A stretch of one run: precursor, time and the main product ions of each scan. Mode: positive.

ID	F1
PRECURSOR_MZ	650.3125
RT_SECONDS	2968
Mass	height
177.231	11
199.194	12
229.805	29
251.841	17
265.231	8
273.800	16
309.280	14
353.332	11
354.851	19
377.005	16
383.297	19
399.082	21
516.677	19
524.807	100
525.523	45
606.071	25
608.566	12
628.224	25

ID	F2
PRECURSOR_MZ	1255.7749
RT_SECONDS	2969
Mass	height
313.365	100
353.299	67
441.246	71
485.548	92
529.173	69
534.508	50
573.198	50
689.580	50
749.560	53
793.265	49
794.838	67
841.396	52
991.692	49
1031.872	65
1144.904	49
1167.775	78
1212.761	73
1235.747	50

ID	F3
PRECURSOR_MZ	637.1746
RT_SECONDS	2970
Mass	height
177.142	18
199.218	13
251.791	32
265.333	12
273.909	12
295.724	21
313.235	15
319.776	20
341.927	50
357.332	23
363.921	34
385.893	26
407.960	18
516.336	14
524.845	100
525.544	48
593.256	38
615.266	32

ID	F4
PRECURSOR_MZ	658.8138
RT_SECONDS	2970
Mass	height
177.151	4
221.257	5
229.886	4
251.906	6
265.136	5
273.839	9
376.802	6
383.466	5
398.660	5
525.095	35
526.118	5
605.963	5
606.770	4
627.898	5
628.780	4
649.125	10
650.107	100
651.172	10

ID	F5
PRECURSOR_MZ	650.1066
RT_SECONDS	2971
Mass	height
133.064	6
221.126	17
229.837	14
243.303	8
251.744	11
317.816	6
339.170	9
354.670	7
376.784	9
427.855	5
464.676	8
486.703	5
516.377	9
525.067	100
605.876	13
606.774	8
628.089	14
635.558	8

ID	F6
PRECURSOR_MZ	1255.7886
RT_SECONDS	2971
Mass	height
265.248	48
357.160	100
395.104	34
399.380	47
441.465	42
485.337	62
532.643	57
617.460	53
661.618	39
705.451	44
793.456	49
797.355	75
859.603	38
881.534	42
947.469	34
1031.555	80
1209.907	57
1211.451	73

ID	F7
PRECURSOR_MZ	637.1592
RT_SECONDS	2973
Mass	height
177.205	20
251.770	26
265.109	14
273.710	22
295.757	21
309.363	9
313.302	17
341.872	32
353.236	13
357.420	20
363.698	17
385.717	17
516.440	29
524.867	100
525.570	38
571.225	13
592.890	43
615.267	39

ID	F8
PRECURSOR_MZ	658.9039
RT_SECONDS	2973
Mass	height
177.125	6
221.156	6
229.748	5
251.846	8
273.878	7
339.373	6
354.833	5
377.019	9
398.706	4
420.685	5
516.517	6
524.864	24
525.612	21
606.262	8
628.337	7
641.528	8
649.932	100
650.686	47

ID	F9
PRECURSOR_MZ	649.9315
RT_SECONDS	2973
Mass	height
133.105	7
199.240	6
221.181	19
251.778	14
265.250	9
332.864	7
339.745	7
355.026	11
362.028	9
376.950	16
381.465	8
383.182	9
503.070	6
516.577	11
525.061	100
606.027	14
606.755	7
627.869	18

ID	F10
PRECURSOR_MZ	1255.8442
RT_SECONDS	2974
Mass	height
313.389	49
353.267	42
357.349	100
485.370	31
573.529	56
705.579	45
749.504	28
754.091	28
793.651	49
881.583	30
929.764	27
973.625	48
1017.589	44
1031.617	47
1080.342	30
1123.833	53
1167.794	79
1211.826	57

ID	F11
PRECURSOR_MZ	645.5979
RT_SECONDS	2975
Mass	height
221.119	8
229.804	7
251.830	12
273.799	11
295.772	9
313.243	7
341.945	19
357.290	9
363.804	10
386.002	16
407.946	8
525.152	49
526.053	8
593.241	12
615.258	9
628.310	7
636.980	100
637.671	41

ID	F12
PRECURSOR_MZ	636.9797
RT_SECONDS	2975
Mass	height
177.164	8
207.834	8
221.244	10
265.258	8
273.868	12
295.741	9
313.387	7
317.763	11
319.836	6
341.710	18
357.228	9
363.767	15
385.871	10
407.847	9
516.478	12
525.042	100
593.240	13
615.176	12

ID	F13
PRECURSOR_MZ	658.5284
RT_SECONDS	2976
Mass	height
221.213	10
229.814	14
251.777	16
265.233	9
273.810	13
295.763	14
355.078	11
376.815	8
383.318	10
398.969	12
421.002	12
525.148	85
525.965	10
606.190	15
628.487	19
649.318	38
650.000	100
650.672	60

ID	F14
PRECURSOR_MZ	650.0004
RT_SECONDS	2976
Mass	height
133.128	7
177.199	13
221.256	17
251.758	19
273.793	9
282.315	8
339.132	12
353.208	7
354.889	11
376.784	16
383.394	7
480.953	7
516.359	12
525.026	100
574.912	7
584.469	7
606.219	14
628.240	8

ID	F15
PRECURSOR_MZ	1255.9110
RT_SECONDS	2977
Mass	height
309.375	37
313.328	51
357.403	100
441.461	50
443.282	39
485.480	95
529.513	72
573.174	47
617.491	71
661.452	78
709.580	45
793.625	77
881.711	50
1031.698	44
1167.863	57
1168.922	37
1211.810	97
1237.547	39

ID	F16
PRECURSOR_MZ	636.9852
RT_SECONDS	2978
Mass	height
177.062	27
265.194	18
273.756	17
295.847	11
313.241	11
320.000	17
341.868	28
353.277	10
357.348	13
363.992	21
385.923	27
397.368	11
407.934	8
503.292	11
516.384	13
525.045	100
593.181	31
615.236	23

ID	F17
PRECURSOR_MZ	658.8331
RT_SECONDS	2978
Mass	height
177.102	6
221.258	8
273.815	10
295.706	6
317.842	4
377.072	8
383.464	5
398.757	5
420.783	5
516.699	5
525.140	45
526.117	6
605.926	5
628.313	6
649.184	19
650.216	100
651.061	12
651.717	5

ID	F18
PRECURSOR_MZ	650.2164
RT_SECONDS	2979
Mass	height
177.216	9
221.112	14
243.299	8
265.283	6
273.931	18
317.833	9
339.408	9
354.776	11
375.854	7
376.900	15
383.210	11
398.124	6
398.952	12
516.387	10
525.034	100
606.013	22
628.297	12
635.520	7

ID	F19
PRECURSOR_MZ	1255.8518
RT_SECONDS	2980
Mass	height
265.195	33
353.158	56
357.264	76
397.135	100
485.415	60
529.327	55
531.642	29
573.547	36
617.479	39
661.405	40
665.179	34
705.583	38
727.984	29
925.482	38
1031.833	40
1035.645	40
1123.764	64
1212.678	40

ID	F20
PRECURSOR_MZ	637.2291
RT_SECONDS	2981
Mass	height
133.098	8
207.911	9
221.106	14
229.848	13
265.236	14
273.736	20
313.303	11
319.906	8
341.737	26
357.286	21
363.868	23
385.757	15
407.973	16
502.780	8
516.586	11
524.990	100
593.055	28
615.142	24

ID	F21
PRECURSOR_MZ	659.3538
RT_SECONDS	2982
Mass	height
221.106	4
251.861	5
265.217	3
295.763	5
339.415	5
355.114	4
376.969	4
398.770	3
525.100	24
526.041	4
605.952	3
606.764	3
628.236	5
629.319	3
640.737	3
649.190	14
650.242	100
651.194	15

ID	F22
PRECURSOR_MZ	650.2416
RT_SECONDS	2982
Mass	height
177.195	9
199.235	9
221.147	10
229.735	10
251.767	21
265.209	9
273.805	10
295.271	10
309.363	11
339.247	9
355.182	9
376.782	16
383.302	11
516.512	14
525.074	100
605.889	10
627.993	11
628.787	11

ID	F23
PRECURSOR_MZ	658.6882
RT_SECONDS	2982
Mass	height
221.099	7
229.885	5
317.867	4
339.396	6
355.110	6
376.805	5
383.453	5
399.019	8
516.610	6
525.105	52
526.149	6
605.841	7
606.774	6
628.232	9
641.266	7
649.113	20
650.237	100
651.257	6

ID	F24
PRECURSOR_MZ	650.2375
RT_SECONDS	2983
Mass	height
133.073	10
177.095	14
229.744	21
251.744	17
265.239	15
273.870	20
295.705	20
353.154	11
354.908	14
376.895	14
397.405	11
398.979	10
506.502	12
516.379	24
524.852	100
525.561	43
605.819	10
628.030	25

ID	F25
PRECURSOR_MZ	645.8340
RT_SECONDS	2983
Mass	height
177.223	5
221.150	6
273.807	7
295.944	7
313.322	6
341.811	8
357.338	7
363.743	9
385.684	6
407.961	6
516.661	5
524.888	27
525.595	27
593.207	10
615.167	9
628.057	9
637.018	100
637.708	51

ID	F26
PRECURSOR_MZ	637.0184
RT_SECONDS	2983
Mass	height
133.153	17
177.122	17
251.776	27
265.232	25
273.758	15
309.358	13
319.793	16
341.988	45
357.222	26
363.988	43
386.024	14
407.788	14
516.402	23
524.800	100
525.663	32
593.052	25
593.653	13
615.019	30

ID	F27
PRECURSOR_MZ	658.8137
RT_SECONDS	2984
Mass	height
177.155	7
221.258	8
229.737	9
251.890	10
265.152	6
317.685	6
376.996	9
383.108	6
516.561	8
524.916	35
525.581	29
606.180	8
627.962	7
641.506	7
647.846	5
649.077	20
649.943	100
650.707	61

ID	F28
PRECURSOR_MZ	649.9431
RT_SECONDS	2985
Mass	height
177.154	6
229.870	10
243.097	5
251.842	14
265.171	11
273.750	20
309.287	8
354.680	14
376.968	6
383.419	4
399.054	11
502.928	6
516.275	17
525.026	100
604.980	6
606.210	12
608.490	6
628.261	12

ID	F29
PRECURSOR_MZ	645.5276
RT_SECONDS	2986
Mass	height
177.118	6
251.854	8
273.698	6
313.353	6
317.883	5
341.989	10
357.282	6
364.002	9
407.741	6
524.853	24
525.612	19
592.943	7
593.835	6
614.923	6
615.585	6
627.023	6
637.149	100
638.148	6

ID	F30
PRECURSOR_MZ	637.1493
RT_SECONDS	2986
Mass	height
207.834	12
221.259	16
229.906	22
309.181	14
313.385	22
319.932	12
341.840	36
353.356	12
357.286	17
364.078	29
385.854	16
480.766	11
502.900	13
516.761	17
525.136	100
561.904	13
591.985	19
593.151	16

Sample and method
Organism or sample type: Natrarchaeobius haloalkaliphilus
MS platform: LTQ XL
Material: archaeal biomass lipid extract
Setting: hypersaline lake isolate
Dataset: Lipidome of archaea From Hypersaline Lakes2
Repository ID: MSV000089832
